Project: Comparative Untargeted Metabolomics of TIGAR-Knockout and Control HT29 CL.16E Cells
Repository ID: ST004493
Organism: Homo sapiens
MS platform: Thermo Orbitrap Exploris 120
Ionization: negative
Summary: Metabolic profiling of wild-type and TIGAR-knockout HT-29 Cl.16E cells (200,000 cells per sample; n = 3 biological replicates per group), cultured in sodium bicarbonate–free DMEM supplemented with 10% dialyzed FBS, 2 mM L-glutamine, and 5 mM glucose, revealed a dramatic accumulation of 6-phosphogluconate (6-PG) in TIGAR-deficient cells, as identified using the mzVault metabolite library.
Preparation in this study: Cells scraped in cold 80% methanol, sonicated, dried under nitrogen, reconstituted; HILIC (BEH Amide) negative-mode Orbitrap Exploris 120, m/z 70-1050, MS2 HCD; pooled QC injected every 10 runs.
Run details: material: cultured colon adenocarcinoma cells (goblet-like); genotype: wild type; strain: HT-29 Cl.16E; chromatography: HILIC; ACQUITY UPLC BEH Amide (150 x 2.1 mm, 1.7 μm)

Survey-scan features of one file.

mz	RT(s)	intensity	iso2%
121.030	4	9.9e5	-
137.941	4	3.9e6	-
116.929	4	2.6e6	-
165.019	4	1.3e6	-
154.947	5	8.9e5	-
158.912	5	1.5e6	-
160.911	5	1.4e6	-
165.019	6	1.4e6	-
154.947	7	8.9e5	-
160.911	7	1.4e6	-
137.941	8	4.0e6	-
116.929	8	2.3e6	-
95.976	9	4.7e5	-
165.019	9	1.5e6	-
121.030	9	9.6e5	-
116.929	10	2.5e6	-
112.961	11	9.9e5	-
160.911	11	1.5e6	-
160.911	12	1.4e6	-
112.961	13	1.0e6	-
121.030	13	8.7e5	-
160.911	13	1.4e6	-
172.958	14	8.5e5	-
119.017	14	2.7e6	-
121.030	15	9.0e5	-
184.938	15	6.2e5	-
165.019	17	1.3e6	-
121.030	17	9.0e5	-
160.911	17	1.4e6	-
184.938	18	6.1e5	-
116.929	18	2.2e6	-
76.970	19	4.0e6	-
112.961	19	1.1e6	-
121.030	20	9.0e5	-
116.929	20	2.2e6	-
165.019	22	1.2e6	-
76.970	22	3.7e6	-
112.961	23	1.0e6	-
95.976	23	5.8e5	-
165.019	24	1.3e6	-
116.929	24	2.4e6	-
160.911	24	1.4e6	-
112.961	25	1.1e6	-
121.030	25	9.6e5	-
112.961	27	1.1e6	-
160.911	27	1.4e6	-
158.912	28	1.5e6	-
165.019	28	1.4e6	-
121.030	28	9.4e5	-
165.019	30	1.4e6	-
121.030	31	9.2e5	-
160.911	32	1.4e6	-
273.127	33	4.4e6	-
547.262	33	9.4e5	-
243.498	33	1.1e6	-
95.976	33	5.8e5	-
488.004	34	1.8e6	-
475.045	34	4.8e5	-
248.582	34	2.2e6	-
241.072	34	1.5e6	-
160.911	34	1.3e6	-
249.078	34	6.7e5	-
497.167	34	5.3e5	-
523.185	34	1.2e6	-
666.060	34	4.1e6	-
183.967	34	1.0e6	-
349.241	35	3.7e6	-
317.140	35	2.2e6	-
557.265	35	2.0e6	-
100.946	35	1.4e6	-
433.214	35	1.1e6	-
549.287	35	8.4e5	-
518.267	35	7.1e5	-
506.014	35	4.6e5	-
98.949	35	4.4e6	-
105.989	35	3.1e6	-
534.262	35	2.2e6	-
478.200	35	1.7e6	-
462.205	35	1.6e6	-
463.288	35	1.6e6	-
87.003	35	1.4e6	-
940.597	35	1.4e6	-
381.246	35	1.2e6	-
307.195	35	1.0e6	-
347.225	35	1.0e6	-
573.208	35	9.8e5	-
767.469	35	9.3e5	-
458.258	35	8.8e5	-
305.140	35	8.3e5	-
457.250	35	8.1e5	-
263.132	35	7.8e5	-
335.226	35	7.6e5	-
573.239	35	7.5e5	-
217.976	35	7.4e5	-
184.984	35	6.9e5	-
468.313	35	6.9e5	-
118.321	35	6.8e5	-
231.992	35	6.6e5	-
341.179	35	5.3e5	-
377.273	35	5.2e5	-
739.438	35	2.8e6	-
731.459	35	2.3e6	-
395.247	35	8.7e5	-
395.262	35	7.0e5	-
96.959	35	6.0e5	-
381.231	35	5.1e6	-
187.007	35	4.6e6	-
190.885	35	2.3e6	-
332.174	35	1.8e6	-
813.490	35	1.8e6	-
439.189	35	1.2e6	-
430.060	35	1.0e6	-
423.278	35	9.5e5	-
932.620	35	8.1e5	-
294.178	35	6.9e5	-
491.257	35	6.8e5	-
234.984	35	6.7e5	-
792.499	35	6.6e5	-
409.263	35	5.7e5	-
537.262	35	5.5e5	-
353.215	36	3.9e6	-
183.005	36	3.3e6	-
799.474	36	3.2e6	-
425.258	36	3.2e6	-
665.355	36	2.7e6	-
266.147	36	2.4e6	-
531.303	36	2.2e6	-
249.150	36	2.2e6	-
535.283	36	1.9e6	-
118.993	36	1.9e6	-
591.339	36	1.8e6	-
459.230	36	1.7e6	-
367.231	36	1.7e6	-
577.324	36	1.6e6	-
605.355	36	1.5e6	-
96.960	36	1.3e6	-
162.982	36	1.1e6	-
939.593	36	1.1e6	-
777.480	36	1.1e6	-
294.065	36	1.0e6	-
197.020	36	1.0e6	-
469.284	36	9.6e5	-
652.343	36	8.9e5	-
79.957	36	8.7e5	-
323.190	36	8.5e5	-
431.226	36	8.3e5	-
559.334	36	8.1e5	-
367.216	36	7.9e5	-
679.370	36	4.8e5	-
481.299	36	3.7e6	-
785.459	36	2.9e6	-
441.252	36	2.7e6	-
337.184	36	2.7e6	-
651.376	36	2.6e6	-
183.012	36	2.3e6	-
403.194	36	2.0e6	-
665.392	36	1.7e6	-
485.280	36	1.4e6	-
139.938	36	7.4e5	-
237.117	36	7.2e5	-
637.360	36	3.5e6	-
323.169	36	3.4e6	-
172.991	36	2.7e6	-
283.111	36	2.5e6	-
475.262	36	2.5e6	-
461.029	36	2.2e6	-
385.038	36	2.2e6	-
623.344	36	2.2e6	-
277.144	36	1.8e6	-
385.075	36	1.4e6	-
497.294	36	1.3e6	-
213.964	36	1.2e6	-
651.339	36	1.0e6	-
351.160	36	9.7e5	-
79.957	36	9.2e5	-
471.266	36	8.9e5	-
281.143	36	7.7e5	-
77.793	36	7.0e5	-
182.010	36	5.9e5	-
529.305	36	5.5e5	-
745.439	36	5.4e5	-
305.216	37	1.0e6	-
771.443	37	9.2e5	-
365.176	37	9.0e5	-
369.043	37	7.4e5	-
354.218	37	6.7e5	-
251.096	37	6.7e5	-
276.030	37	4.8e5	-
112.986	37	5.1e6	-
380.713	37	4.1e6	-
226.830	37	3.2e6	-
188.905	37	1.6e6	-
295.137	37	1.4e6	-
236.096	37	1.1e6	-
253.810	37	8.8e5	-
645.326	37	7.4e5	-
82.954	37	4.7e6	-
653.301	37	2.0e6	-
283.137	37	1.8e6	-
255.088	37	4.2e6	-
249.078	37	3.7e6	-
84.951	37	3.0e6	-
242.013	37	1.8e6	-
269.122	37	1.5e6	-
241.119	37	8.8e5	-
341.179	37	6.7e5	-
241.072	38	5.0e6	-
181.051	38	2.1e6	-
291.200	38	1.2e6	-
234.064	38	1.1e6	-
511.183	38	1.1e6	-
277.184	38	9.1e5	-
519.149	38	8.2e5	-
327.164	38	7.0e5	-
228.045	38	6.4e5	-
226.029	38	5.4e5	-
522.226	38	4.8e5	-
483.151	38	1.6e6	-
162.958	38	1.4e6	-
112.961	38	1.3e6	-
273.134	38	9.3e5	-
843.518	38	6.9e5	-
242.070	38	4.7e5	-
434.237	38	4.4e5	-
188.039	38	2.1e6	-
225.045	38	1.6e6	-
390.268	38	1.3e6	-
367.064	38	7.2e5	-
841.501	38	4.4e5	-
207.012	38	4.7e6	-
388.252	38	9.0e5	-
240.056	38	7.6e5	-
815.487	38	5.0e5	-
243.498	39	4.3e6	-
791.487	39	4.0e6	-
805.502	39	6.6e5	-
91.058	39	5.4e5	-
223.029	39	5.4e5	-
362.236	39	5.1e5	-
144.024	39	4.6e5	-
80.965	39	2.7e6	-
793.503	39	2.2e6	12
817.503	39	1.0e6	-
146.966	39	1.4e6	-
227.997	40	1.7e6	-
771.518	40	5.4e5	-
769.503	40	4.5e5	-
188.039	40	3.4e6	5
745.503	40	3.5e6	18
773.534	40	3.0e6	13
367.285	40	1.1e6	-
110.976	40	5.6e5	-
743.487	40	4.7e5	-
371.059	41	5.1e6	4
717.471	41	9.8e5	-
719.487	41	7.0e5	-
474.262	41	6.4e5	-
425.123	41	5.3e5	-
171.012	41	5.1e5	-
778.515	41	4.7e5	-
161.914	41	1.0e6	-
174.023	41	8.7e5	-
137.024	41	7.9e5	-
138.056	41	5.0e5	-
204.981	41	4.8e6	-
182.046	41	3.4e6	-
264.109	41	7.3e5	-
476.278	41	6.6e5	-
339.065	41	3.9e6	-
321.211	41	1.9e6	5
325.158	41	8.9e5	-
182.021	41	7.1e5	-
369.056	42	7.8e5	-
378.156	42	4.4e5	-
146.966	42	2.2e6	-
80.965	42	2.2e6	-
228.026	42	1.5e6	-
188.039	42	1.5e6	-
354.108	42	6.6e5	-
299.142	42	4.4e5	-
133.992	42	3.2e6	5
122.976	43	3.3e6	-
373.136	43	6.5e5	-
184.961	43	4.8e6	-
269.139	43	3.4e6	-
125.016	43	1.8e6	33
197.001	43	1.0e6	31
135.012	43	1.4e6	-
557.300	43	9.5e5	-
76.970	44	2.4e6	-
181.051	44	9.9e5	-
112.961	44	8.5e5	-
271.228	44	1.4e6	-
313.239	44	7.9e5	-
135.012	44	4.8e6	6
79.957	44	1.1e6	-
277.145	44	9.2e5	-
248.048	44	7.3e5	-
262.064	44	5.0e5	-
140.986	44	5.4e5	-
76.970	45	3.0e6	-
199.061	45	2.3e6	-
745.503	45	1.8e6	-
269.095	45	5.1e5	-
119.976	45	1.5e6	-
276.030	45	8.3e5	-
717.471	45	7.1e5	-
349.078	45	6.2e5	-
181.051	45	2.2e6	-
719.487	45	1.7e6	-
482.294	46	5.6e5	-
691.455	46	4.8e5	-
71.014	46	8.0e5	-
140.919	47	1.9e6	-
142.917	47	1.7e6	-
178.844	47	1.6e6	-
203.087	47	1.3e6	-
182.825	47	6.8e5	-
202.079	47	4.2e6	-
405.095	47	2.8e6	9
180.842	47	1.9e6	-
268.044	47	1.8e6	-
284.974	47	1.6e6	-
311.150	47	6.2e5	-
302.946	47	5.9e5	-
611.151	47	5.7e5	-
595.177	47	5.2e5	-
300.948	47	5.0e5	-
411.103	47	7.5e5	-
403.049	47	4.8e5	-
115.040	48	2.1e6	-
286.972	48	1.5e6	-
258.023	48	7.0e5	-
137.941	48	4.7e6	-
353.048	48	3.4e6	-
221.022	48	1.8e6	10
556.268	48	1.3e6	-
158.912	48	1.0e6	-
206.021	48	9.4e5	-
99.009	48	9.4e5	-
115.004	48	7.8e5	-
129.019	48	7.4e5	-
155.071	48	7.0e5	-
580.268	48	6.6e5	-
241.025	48	6.5e5	-
71.014	48	6.4e5	-
130.059	48	4.6e5	-
162.958	48	1.8e6	-
76.970	48	3.4e6	-
342.247	49	2.0e6	-
534.285	49	1.3e6	-
355.125	49	8.5e5	-
164.955	49	5.6e5	-
548.300	49	5.1e5	-
665.404	49	4.7e5	-
151.007	49	4.6e5	-
119.017	49	2.1e6	-
183.967	49	9.7e5	-
554.252	49	9.1e5	-
177.059	49	7.1e5	-
350.213	49	5.8e5	-
136.948	49	5.3e5	-
388.155	49	2.2e6	-
506.252	49	4.5e5	-
447.134	50	1.8e6	-
251.142	50	1.7e6	-
314.216	50	1.2e6	-
198.513	50	4.9e5	-
472.219	50	3.9e6	9
248.114	50	5.6e5	-
211.036	50	2.8e6	-
196.017	50	9.4e5	34
524.242	50	8.6e5	-
548.242	50	7.1e5	-
271.228	50	5.9e5	-
420.015	50	4.7e5	-
299.142	50	1.9e6	-
112.961	51	1.2e6	-
566.443	51	6.1e5	-
487.354	51	4.4e5	-
327.233	51	1.5e6	-
119.017	52	1.9e6	-
236.105	52	1.1e6	-
433.332	52	9.1e5	-
221.155	52	5.9e5	-
538.411	52	1.5e6	-
211.000	52	8.9e5	-
502.257	52	6.4e5	-
522.226	52	5.9e5	-
165.019	52	1.3e6	-
209.095	53	5.6e5	-
339.326	53	4.8e5	-
337.311	53	4.8e5	-
303.233	53	1.4e6	-
301.217	54	4.7e5	-
199.061	54	1.2e6	-
311.296	54	1.1e6	-
309.280	54	5.7e5	-
329.249	54	5.0e5	-
76.970	55	3.6e6	-
